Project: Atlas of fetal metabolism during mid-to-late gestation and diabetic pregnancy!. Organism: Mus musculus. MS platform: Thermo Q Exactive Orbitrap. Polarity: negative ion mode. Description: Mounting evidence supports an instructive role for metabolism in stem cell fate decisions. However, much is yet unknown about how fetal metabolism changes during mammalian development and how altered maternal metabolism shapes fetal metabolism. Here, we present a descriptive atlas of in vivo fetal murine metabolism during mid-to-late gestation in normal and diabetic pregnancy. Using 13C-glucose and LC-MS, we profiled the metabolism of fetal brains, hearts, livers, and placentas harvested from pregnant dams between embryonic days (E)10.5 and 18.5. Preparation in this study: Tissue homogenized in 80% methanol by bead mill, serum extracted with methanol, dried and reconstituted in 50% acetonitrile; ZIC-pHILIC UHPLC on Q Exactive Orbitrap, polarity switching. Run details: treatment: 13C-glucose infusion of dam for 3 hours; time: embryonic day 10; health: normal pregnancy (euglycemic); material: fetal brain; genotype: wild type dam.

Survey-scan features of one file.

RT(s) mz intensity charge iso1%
148 165.9966 2.6e4 - -
148 204.0324 2.4e4 - -
151 188.9850 1.6e5 - -
151 176.0373 1.2e5 - -
151 182.9544 8.1e4 - -
151 108.0202 3.7e4 - -
151 120.0200 3.6e4 - -
151 118.0576 3.4e4 - -
151 206.0083 2.4e4 - -
151 250.1441 1.9e4 - -
151 178.0133 1.9e4 - -
154 154.9971 1.7e5 - -
154 182.9912 9.3e4 - -
154 173.0343 8.0e4 - -
154 96.0076 5.0e4 - -
154 111.0074 4.8e4 - -
154 176.0451 3.5e4 - -
154 241.0819 3.5e4 - -
154 253.0855 2.8e4 - -
154 141.0541 2.5e4 - -
154 221.1018 2.0e4 - -
158 183.0292 1.1e5 - -
158 232.1180 3.1e4 - -
158 130.9295 3.0e4 - -
158 166.1093 2.8e4 - -
158 249.1487 2.8e4 - -
158 125.0231 2.6e4 - -
158 362.0483 2.0e4 - -
158 569.2630 1.8e4 - -
161 237.0904 8.9e4 - -
161 185.0442 3.1e4 - -
161 137.9391 2.9e4 - -
161 220.1458 2.8e4 - -
161 146.0267 2.6e4 - -
164 242.9819 2.3e5 - -
164 151.0497 7.1e4 - -
164 184.9666 5.8e4 - -
164 144.0651 5.4e4 - -
164 231.1341 2.8e4 - -
164 112.0388 2.3e4 - -
167 194.0116 1.7e5 - -
167 125.0339 1.4e5 - -
167 250.0359 1.2e5 - -
167 122.9660 8.2e4 - -
167 135.9436 7.4e4 - -
167 211.0365 5.4e4 - -
167 147.0649 4.5e4 - -
167 122.0229 3.7e4 - -
167 166.9560 3.4e4 - -
167 161.0806 3.2e4 - -
167 126.0545 3.0e4 - -
167 119.0236 2.8e4 - -
167 184.9510 2.7e4 - -
167 105.9345 2.4e4 - -
167 228.9308 2.0e4 - -
170 361.0449 1.3e5 - -
170 377.1409 4.5e4 - -
170 127.0023 4.0e4 - -
170 355.0965 3.1e4 - -
170 204.9121 3.0e4 - -
170 167.0524 2.7e4 - -
170 187.1073 2.5e4 - -
170 113.0341 2.1e4 - -
170 94.9915 2.0e4 - -
170 205.0244 1.5e4 - -
173 138.0546 2.0e5 1 11
173 122.0345 7.9e4 - -
173 137.0341 4.0e4 - -
173 343.0624 3.6e4 - -
173 151.0056 3.5e4 - -
173 290.0285 3.3e4 - -
173 358.0640 2.4e4 - -
173 416.9466 2.3e4 - -
173 80.0103 1.6e4 - -
173 191.0811 1.5e4 - -
176 182.9882 1.0e5 - -
176 199.0599 7.4e4 - -
176 136.0139 7.2e4 - -
176 155.0699 6.7e4 - -
176 177.0215 4.0e4 - -
176 160.0965 4.0e4 - -
176 153.9801 3.8e4 - -
176 272.0180 3.5e4 - -
176 162.0296 3.0e4 - -
176 255.0876 2.4e4 - -
176 114.0671 2.4e4 - -
176 144.0110 1.8e4 - -
176 294.1458 1.6e4 - -
176 154.0495 1.2e4 - -
180 206.0455 1.5e5 - -
180 120.9946 8.2e4 - -
180 119.0701 4.7e4 - -
180 290.0622 3.5e4 - -
180 186.1488 3.2e4 - -
180 230.1386 3.0e4 - -
180 140.9766 2.7e4 - -
180 182.0083 2.2e4 - -
180 161.0077 1.7e4 - -
180 232.1454 1.4e4 - -
180 298.1317 1.4e4 - -
180 244.1179 1.1e4 - -
183 184.9666 7.1e4 - -
183 188.9381 4.9e4 - -
183 220.9351 4.0e4 - -
183 292.1395 2.8e4 - -
183 445.0769 2.7e4 - -
183 312.0102 2.5e4 - -
183 263.0432 2.5e4 - -
183 162.0217 2.0e4 - -
183 397.1716 1.8e4 - -
183 201.0867 1.6e4 - -
183 236.1727 1.3e4 - -
183 491.9892 1.2e4 - -
186 227.0662 1.0e5 - -
186 197.9621 3.1e4 - -
186 158.0445 3.1e4 - -
186 89.0503 3.1e4 - -
186 228.0696 2.9e4 - -
186 192.0323 2.7e4 - -
189 136.9978 1.9e5 - -
189 197.9567 2.8e4 - -
189 215.0461 2.5e4 - -
189 320.8943 2.2e4 - -
189 156.9419 2.0e4 - -
189 168.0290 1.5e4 - -
189 192.1019 1.5e4 - -
189 209.0896 1.4e4 - -
189 188.1554 1.2e4 - -
189 277.1186 1.0e4 - -
192 138.0182 1.1e5 - -
192 446.1765 3.0e4 - -
192 252.0868 2.5e4 - -
192 392.9648 1.7e4 - -
192 103.0419 1.5e4 - -
192 206.9488 1.5e4 - -
192 258.1452 1.1e4 - -
192 108.0440 1.1e4 - -
192 242.9603 1.1e4 - -
192 316.0438 1.1e4 - -
196 204.0654 9.6e4 1 15
196 136.9900 3.1e4 - -
196 186.0393 1.9e4 - -
196 152.0702 1.9e4 - -
196 119.9748 1.5e4 - -
196 114.0288 1.4e4 - -
196 278.0872 1.2e4 - -
196 224.0918 1.2e4 - -
196 184.9366 1.1e4 - -
199 115.0021 7.6e4 - -
199 154.0131 7.1e4 - -
199 207.0650 3.6e4 - -
199 198.0397 2.5e4 - -
199 103.0662 2.2e4 - -
199 166.0598 1.9e4 - -
199 315.1340 1.8e4 - -
199 162.0669 1.8e4 - -
199 94.9822 1.3e4 - -
199 127.0134 1.1e4 - -
202 142.9971 7.0e4 - -
202 390.9680 4.8e4 - -
202 223.0748 3.5e4 - -
202 218.1869 3.0e4 - -
202 182.0447 2.8e4 - -
202 213.0108 2.8e4 - -
202 107.0487 1.6e4 - -
202 166.0801 1.4e4 - -
202 105.0428 1.1e4 - -
205 179.0337 7.7e4 - -
205 163.0169 7.3e4 - -
205 239.0157 3.9e4 - -
205 218.0938 2.5e4 - -
205 456.2339 2.5e4 - -
205 438.1099 2.2e4 - -
205 137.0261 2.1e4 - -
205 180.0288 1.8e4 - -
205 358.8793 1.6e4 - -
205 136.0060 1.5e4 - -
205 470.0439 1.4e4 - -
205 127.0498 9.8e3 - -
208 392.0675 1.4e5 1 15
208 281.0982 1.1e5 - -
208 258.9202 8.2e4 - -
208 276.9308 6.9e4 - -
208 259.0135 6.6e4 - -
208 163.0702 5.9e4 - -
208 298.9125 5.7e4 - -
208 436.1130 5.7e4 - -
208 139.0134 4.4e4 - -
208 212.0011 3.9e4 - -
208 254.0794 2.1e4 - -
208 399.0569 1.9e4 - -
208 128.0087 1.4e4 - -
208 277.9305 1.4e4 - -
208 100.0389 1.2e4 - -
208 704.3907 1.2e4 - -
212 90.0174 2.2e5 - -
212 437.2126 1.6e5 1 22
212 240.0844 1.5e5 1 10
212 132.0110 1.1e5 - -
212 88.0106 7.1e4 - -
212 322.0760 7.1e4 - -
212 400.0531 7.0e4 1 19
212 429.1897 5.1e4 1 21
212 198.0032 4.1e4 - -
212 262.0664 3.9e4 - -
212 266.0887 3.5e4 - -
212 200.0015 3.3e4 - -
212 257.9239 2.3e4 - -
212 321.0796 2.2e4 - -
212 451.1719 2.0e4 - -
212 410.0409 1.9e4 - -
212 256.0585 1.5e4 - -
212 459.1942 1.1e4 - -
215 194.9047 4.8e4 - -
215 120.9916 4.3e4 - -
215 218.1368 4.0e4 - -
215 218.0699 2.3e4 - -
215 182.9762 2.1e4 - -
215 297.9163 1.7e4 - -
215 165.0290 1.7e4 - -
215 185.0112 1.6e4 - -
215 165.0545 1.6e4 - -
215 219.0999 1.4e4 - -
215 344.1455 1.3e4 - -
215 269.0788 1.0e4 - -
218 73.0280 1.4e5 - -
218 182.9900 1.0e5 - -
218 462.1903 5.4e4 - -
218 180.0402 4.1e4 - -
218 221.0291 3.9e4 - -
218 146.0807 2.5e4 - -
218 470.0072 2.1e4 - -
218 256.0929 1.9e4 - -
218 153.0179 1.9e4 - -
218 163.0261 1.5e4 - -
218 164.9826 1.3e4 - -
218 262.1440 9.4e3 - -
221 124.9994 8.2e4 - -
221 400.1364 1.4e4 - -
221 143.0111 1.1e4 - -
224 71.0124 1.2e5 - -
224 182.9550 8.2e4 - -
224 300.9862 5.9e4 - -
224 133.0596 3.6e4 - -
224 407.0139 3.5e4 - -
224 184.9513 2.6e4 - -
224 166.0394 2.0e4 - -
224 184.9531 2.0e4 - -
224 107.0594 1.6e4 - -
224 138.9998 1.5e4 - -
224 430.0949 1.5e4 - -
224 284.9401 1.4e4 - -
224 112.9701 1.4e4 - -
224 109.0393 1.3e4 - -
224 236.1728 1.3e4 - -
224 380.9042 1.2e4 - -
227 161.0078 2.3e5 - -
227 408.1136 8.6e4 1 17
227 210.9850 6.8e4 - -
227 88.0389 5.4e4 - -
227 400.0905 4.5e4 - -
227 370.9538 4.0e4 - -
227 330.0856 3.1e4 - -
227 371.0373 3.0e4 - -
227 422.0726 1.6e4 - -
227 250.9776 1.6e4 - -
227 141.0543 1.1e4 - -
227 188.0552 1.1e4 - -
231 356.0283 1.9e5 1 15
231 385.1276 9.6e4 1 17
231 187.9987 3.2e4 - -
231 251.0777 2.3e4 - -
231 299.1083 1.9e4 - -
231 148.0060 1.7e4 - -
231 328.1063 1.7e4 - -
231 178.9927 1.5e4 - -
234 112.0501 1.7e5 - -
234 100.0026 5.2e4 - -
234 103.0110 2.2e4 - -
234 377.1047 2.1e4 - -
234 373.0530 2.1e4 - -
234 135.0283 2.0e4 - -
237 142.0495 1.5e5 - -
237 104.0419 1.1e5 - -
237 181.0260 9.7e4 - -
237 190.0707 9.3e4 - -
237 339.9820 8.6e4 - -
237 190.0167 4.2e4 - -
237 182.9951 3.7e4 - -
237 72.9917 3.6e4 - -
237 175.0600 3.4e4 - -
237 362.9683 2.9e4 - -
237 216.0866 2.8e4 - -
237 105.0453 2.5e4 - -
237 170.0195 2.1e4 - -
237 202.0710 1.9e4 - -
237 417.9594 1.8e4 - -
237 163.0387 1.6e4 - -
240 139.9975 2.3e5 - -
240 298.1052 1.9e5 - -
240 235.0714 6.1e4 - -
240 193.0809 4.2e4 - -
240 180.0324 3.6e4 - -
240 300.1231 1.9e4 - -
240 130.0213 1.2e4 - -
240 440.9452 1.1e4 - -
244 147.0437 4.4e4 - -
244 184.9312 3.3e4 - -
244 88.9991 3.3e4 - -
244 74.0230 2.5e4 - -
244 103.0272 2.3e4 - -
244 155.0084 2.1e4 - -
244 165.9930 2.1e4 - -
244 351.1315 2.0e4 - -
244 379.1712 1.8e4 - -
244 353.1141 1.5e4 - -
244 274.1111 1.4e4 - -
247 92.0230 2.2e5 - -
247 92.0558 2.0e5 - -
247 183.0414 2.0e5 - -
247 92.0290 1.3e5 - -
247 178.0166 9.8e4 - -
247 215.1277 7.5e4 - -
247 82.9526 7.3e4 - -
247 179.0579 5.7e4 2 26
247 90.0335 5.2e4 - -
247 199.0375 4.1e4 - -
247 150.0215 4.0e4 - -
247 296.0992 3.3e4 - -
247 164.0475 2.9e4 - -
247 84.9498 2.4e4 - -
247 164.0566 2.2e4 - -
247 164.1265 2.2e4 - -
247 179.0103 2.1e4 - -
247 166.0452 2.0e4 - -
247 168.0570 1.8e4 - -
247 243.1342 1.8e4 - -
247 354.9913 1.5e4 - -
247 357.0071 1.2e4 - -
250 338.0359 1.1e5 1 13
250 336.8975 4.7e4 - -
250 317.0162 4.5e4 - -
250 334.0257 3.4e4 - -
250 148.0600 2.7e4 - -
250 194.9388 2.2e4 - -
250 103.0499 2.1e4 - -
250 164.0148 2.1e4 - -
250 421.1671 1.9e4 - -
250 260.0587 1.7e4 - -
250 187.0707 1.3e4 - -
253 90.0362 1.1e5 - -
253 236.0928 4.4e4 - -
253 201.0564 4.3e4 - -
253 261.0211 3.1e4 - -
253 375.1582 2.8e4 - -
253 259.9200 2.1e4 - -
253 174.0394 1.7e4 - -
253 305.0870 1.5e4 - -
253 105.0428 1.4e4 - -
256 89.0286 1.8e5 1 12
256 359.1238 1.5e5 1 28
256 239.0390 1.4e5 - -
256 245.0769 1.1e5 - -
256 91.0532 1.1e5 - -
256 92.0381 9.2e4 - -
256 183.0298 9.2e4 - -
256 182.8981 8.9e4 - -
256 188.0506 8.0e4 - -
256 233.0827 7.9e4 - -
256 182.9874 7.8e4 - -
256 93.0372 4.6e4 - -
256 238.0427 4.6e4 - -
256 115.0191 4.4e4 - -
256 93.0339 4.3e4 - -
256 350.1081 4.1e4 - -
256 366.9620 3.7e4 - -
256 133.0299 3.1e4 - -
256 167.0525 2.3e4 - -
256 193.0493 2.2e4 - -
256 182.9776 2.2e4 - -
256 243.0612 1.9e4 - -
256 382.0523 1.7e4 - -
256 251.0389 1.4e4 - -
260 90.0353 1.4e5 - -
260 115.0022 9.5e4 - -
260 91.0071 8.4e4 - -
260 92.0393 7.5e4 - -
260 223.0382 6.1e4 - -
260 145.0127 4.2e4 - -
260 290.9990 3.9e4 - -
260 102.0367 3.4e4 - -
260 166.1096 3.0e4 - -
260 184.8944 2.9e4 - -
260 205.0277 2.8e4 - -
260 269.9783 2.8e4 - -
260 178.0245 2.5e4 - -
260 328.0441 2.1e4 - -
260 172.0602 2.0e4 - -
260 355.0147 1.9e4 - -
260 240.1425 1.8e4 - -
